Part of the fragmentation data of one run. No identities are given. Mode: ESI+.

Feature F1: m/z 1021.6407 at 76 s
strong (>30%): 520.341 1021.630
medium (5-30%): 544.341
weak (<5%): 184.072 502.331

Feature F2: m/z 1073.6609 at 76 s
strong (>30%): 1061.657 542.324 520.342
medium (5-30%): 1062.656 544.339 566.322 548.278 543.323 545.340
weak (<5%): 483.248

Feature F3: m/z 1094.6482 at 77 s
strong (>30%): 1094.654
medium (5-30%): 569.343 568.342
weak (<5%): 558.290 582.296 1087.709 542.323 520.350 1063.675 834.972

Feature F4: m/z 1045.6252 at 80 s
strong (>30%): 1045.633 520.341 544.342
medium (5-30%): 568.341
weak (<5%): 184.073 526.340 502.331 543.328 542.324

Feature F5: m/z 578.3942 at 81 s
strong (>30%): 520.341
medium (5-30%): 578.395 184.074 502.331
weak (<5%): 104.107

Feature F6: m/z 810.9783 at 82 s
strong (>30%): 810.981
weak (<5%): 551.309 104.107 558.293 539.313 559.299 520.337 794.529 808.405 502.326

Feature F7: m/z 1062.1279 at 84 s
strong (>30%): 542.322 543.323
medium (5-30%): 483.251 1039.673 520.341 566.325 544.341 484.257 1038.657
weak (<5%): 521.344

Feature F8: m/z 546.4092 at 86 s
strong (>30%): 184.073
medium (5-30%): 528.344 104.108
weak (<5%): 124.999 185.075 544.619 86.098 186.077 529.376 258.111

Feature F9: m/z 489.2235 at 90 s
strong (>30%): 489.231
medium (5-30%): 59.063 472.291 105.069 416.206
weak (<5%): 383.150 283.104 119.051 392.357 195.114

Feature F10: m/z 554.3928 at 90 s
strong (>30%): 496.341
medium (5-30%): 184.073 554.395 478.331
weak (<5%): 104.107

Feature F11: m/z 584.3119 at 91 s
strong (>30%): 584.315
medium (5-30%): 497.344 525.240 496.343
weak (<5%): 421.231 104.107 184.072 524.330 162.957 185.073

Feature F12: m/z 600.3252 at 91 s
strong (>30%): 415.255 518.323 600.324
medium (5-30%): 459.249 133.085 177.111 583.443 437.206 89.059 540.306

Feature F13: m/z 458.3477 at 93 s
strong (>30%): 458.350 441.326 315.181
medium (5-30%): 400.351 165.088 121.066 133.085 441.225 89.058 291.225

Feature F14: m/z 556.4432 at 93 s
strong (>30%): 556.444 371.229 498.348
medium (5-30%): 133.085 497.346 177.110 539.418
weak (<5%): 89.060 526.304 184.073

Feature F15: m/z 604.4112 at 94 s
strong (>30%): 546.357
medium (5-30%): 604.409 184.072
weak (<5%): 528.349 104.107

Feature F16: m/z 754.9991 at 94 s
strong (>30%): 518.323 496.341
medium (5-30%): 459.249 754.992 184.072 519.331 497.343
weak (<5%): 478.332 104.106 599.450

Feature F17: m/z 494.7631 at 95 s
strong (>30%): 436.175 435.175 104.109 184.071 478.227
medium (5-30%): 478.205 228.996

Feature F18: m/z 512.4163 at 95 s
strong (>30%): 512.418 327.203
medium (5-30%): 133.085 495.389 177.111 89.060
weak (<5%): 283.175 221.136 239.150 510.790

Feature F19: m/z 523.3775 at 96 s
strong (>30%): 184.073
medium (5-30%): 185.076 505.347
weak (<5%): 124.999 521.694 86.096

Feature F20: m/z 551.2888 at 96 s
strong (>30%): 518.326 508.254 534.290 534.309 490.232 518.313 516.325 273.181 119.092 262.082

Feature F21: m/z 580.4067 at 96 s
strong (>30%): 522.356 184.073
weak (<5%): 504.345 301.141 302.141

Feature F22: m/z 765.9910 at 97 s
strong (>30%): 518.323
medium (5-30%): 765.987 459.249 519.327
weak (<5%): 460.255 104.107

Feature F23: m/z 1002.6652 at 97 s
strong (>30%): 1002.662 991.677
medium (5-30%): 496.339 992.678 518.324
weak (<5%): 497.342 459.250 519.324 478.327 599.435

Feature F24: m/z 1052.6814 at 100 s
strong (>30%): 994.685 518.320 496.341 1021.642
medium (5-30%): 519.325 1022.649 1022.138 993.683 1013.648 1014.668

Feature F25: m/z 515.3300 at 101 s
strong (>30%): 478.328 104.107 485.776 431.189
medium (5-30%): 478.261 313.273 419.192 162.947 240.098 513.666

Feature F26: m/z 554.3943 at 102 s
strong (>30%): 496.340
medium (5-30%): 554.394 184.073 478.330
weak (<5%): 104.107

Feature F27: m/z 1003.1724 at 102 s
strong (>30%): 1003.159 992.678 991.680
medium (5-30%): 496.340 518.324
weak (<5%): 497.343 519.325 993.671 993.716 478.326

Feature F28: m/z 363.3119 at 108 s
strong (>30%): 195.122 281.179
medium (5-30%): 89.059 133.087 310.224 346.020 149.022 345.256 251.041 59.065

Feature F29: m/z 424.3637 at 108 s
strong (>30%): 239.149 424.365 407.338
medium (5-30%): 133.085 89.061 177.113
weak (<5%): 407.256 195.123 151.097 155.008

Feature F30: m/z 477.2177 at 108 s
strong (>30%): 435.171 477.219 229.001
medium (5-30%): 183.040 379.108 165.029 117.009
weak (<5%): 147.019 434.237 417.158

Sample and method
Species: Mus musculus
Material: plasma
Time: 24 weeks of age
Treatment: high-fat diet plus streptozotocin
Strain: C57BL/6
Title: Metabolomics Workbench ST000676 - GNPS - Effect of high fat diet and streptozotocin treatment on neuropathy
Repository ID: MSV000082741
